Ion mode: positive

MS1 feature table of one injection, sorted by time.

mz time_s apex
713.671 1066 2.7e1
421.336 1066 2.5e1
570.488 1066 2.4e1
493.439 1066 1.7e1
197.973 1066 1.5e1
755.714 1066 1.2e1
522.502 1067 6.0e1
508.489 1067 5.1e1
509.483 1067 2.8e1
686.645 1068 5.4e1
480.456 1068 2.7e1
640.554 1068 2.4e1
490.430 1068 2.0e1
675.661 1068 4.3e1
107.962 1069 4.4e1
695.606 1069 1.7e1
117.961 1070 5.7e1
435.808 1070 3.8e1
359.814 1070 3.2e1
108.962 1070 3.2e1
419.804 1070 5.5e1
566.722 1070 4.8e1
139.924 1070 3.8e1
127.965 1070 3.7e1
165.985 1071 6.4e1
242.886 1071 6.3e1
124.961 1071 3.1e1
213.892 1071 3.9e1
328.894 1072 6.5e1
239.892 1072 3.4e1
513.683 1072 1.1e1
282.910 1073 5.6e1
385.811 1073 1.4e1
176.966 1073 2.9e1
201.980 1074 4.7e1
144.985 1074 6.2e1
201.976 1074 4.8e1
508.714 1074 1.6e1
236.839 1074 1.4e1
110.520 1075 5.0e1
146.975 1075 4.6e1
129.958 1075 3.5e1
421.800 1075 3.4e1
512.827 1075 3.2e1
254.903 1075 3.1e1
253.837 1075 2.5e1
492.721 1075 2.0e1
156.967 1075 4.5e1
126.966 1075 4.2e1
276.888 1075 3.8e1
138.997 1075 3.8e1
480.719 1075 3.0e1
525.712 1075 2.1e1
157.966 1075 1.2e1
145.933 1076 5.2e1
263.866 1076 4.7e1
140.962 1076 4.5e1
244.874 1076 3.3e1
363.790 1076 6.0e1
112.958 1076 5.8e1
143.964 1076 4.5e1
155.988 1076 3.2e1
176.973 1076 2.2e1
109.024 1076 1.8e1
124.953 1076 1.5e1
117.935 1077 2.9e1
127.454 1077 2.3e1
200.999 1077 3.6e1
136.460 1077 2.2e1
148.475 1077 1.6e1
122.964 1078 1.2e1
386.831 1078 5.2e1
165.447 1078 4.5e1
185.917 1078 2.4e1
195.923 1078 2.0e1
307.852 1078 1.4e1
358.321 1078 1.3e1
455.766 1079 5.2e1
223.915 1079 4.3e1
336.854 1079 2.8e1
183.986 1079 2.7e1
572.680 1079 2.4e1
560.682 1079 1.7e1
313.889 1079 1.1e1
288.897 1079 1.2e1
414.748 1080 6.4e1
385.830 1080 5.8e1
486.748 1080 2.1e1
109.021 1080 1.9e1
249.391 1080 1.8e1
277.868 1080 1.7e1
423.789 1080 1.5e1
385.825 1080 5.7e1
455.760 1080 4.2e1
125.471 1080 3.2e1
165.447 1081 6.0e1
310.850 1081 5.8e1
455.780 1081 3.2e1
133.971 1081 2.7e1
203.397 1081 1.1e1
606.678 1082 2.4e1
185.964 1082 6.2e1
171.991 1082 5.7e1
184.980 1082 3.7e1
607.661 1082 1.9e1
532.675 1082 1.8e1
185.913 1082 1.7e1
294.857 1082 1.7e1
439.786 1082 1.5e1
153.949 1083 2.5e1
125.969 1083 2.0e1
223.910 1083 3.4e1
155.993 1083 2.1e1
103.958 1083 1.2e1
408.779 1084 3.9e1
117.960 1084 1.9e1
185.919 1084 2.5e1
339.847 1084 1.5e1
579.656 1084 1.3e1
456.768 1084 1.3e1
126.966 1085 2.6e1
134.477 1085 2.4e1
140.988 1085 2.3e1
607.650 1085 1.9e1
144.936 1085 1.7e1
139.965 1085 6.5e1
143.963 1085 5.5e1
230.890 1085 1.7e1
509.720 1085 1.3e1
184.985 1086 2.9e1
415.756 1086 2.7e1
412.760 1086 2.1e1
398.757 1086 1.7e1
195.919 1086 1.3e1
457.759 1086 1.3e1
414.753 1086 4.8e1
147.966 1087 4.1e1
140.960 1087 2.2e1
149.953 1087 2.6e1
125.468 1087 1.6e1
127.970 1087 1.1e1
270.887 1087 1.1e1
131.931 1088 1.8e1
223.917 1088 1.7e1
136.465 1089 1.6e1
275.890 1090 2.9e1
169.979 1090 2.2e1
200.989 1090 1.6e1
117.934 1090 2.5e1
338.842 1091 5.1e1
139.965 1091 5.1e1
182.983 1093 6.7e1
186.956 1093 6.4e1
300.894 1093 1.9e1
334.868 1093 3.6e1
140.961 1094 1.4e1
142.964 1094 5.2e1
234.949 1094 4.9e1
276.897 1094 1.4e1
145.934 1095 3.7e1
118.940 1095 1.8e1
143.963 1096 4.3e1
112.957 1096 2.2e1
406.794 1096 1.0e1
156.973 1097 2.0e1
159.966 1098 6.0e1
144.937 1098 1.2e1
131.932 1099 1.6e1
126.964 1099 1.5e1
210.924 1099 1.4e1
100.934 1099 1.1e1
131.975 1100 1.2e1
234.944 1101 3.4e1
115.971 1101 2.4e1
363.797 1101 1.5e1
156.967 1101 1.5e1
186.958 1103 5.9e1
118.948 1103 2.2e1
193.920 1104 5.4e1
159.969 1104 3.7e1
131.935 1104 1.2e1
236.945 1104 1.2e1
234.950 1104 2.5e1
142.965 1105 4.3e1
107.953 1105 1.4e1
110.018 1105 1.4e1
115.972 1106 1.5e1
338.846 1107 3.0e1
135.946 1107 2.7e1
146.941 1108 1.6e1
154.963 1108 1.1e1
193.922 1110 3.7e1
276.898 1110 1.3e1
117.936 1110 3.5e1
154.968 1110 1.6e1
143.961 1112 3.9e1
107.954 1112 2.0e1
107.949 1113 1.9e1
145.936 1114 4.8e1
159.964 1114 3.0e1
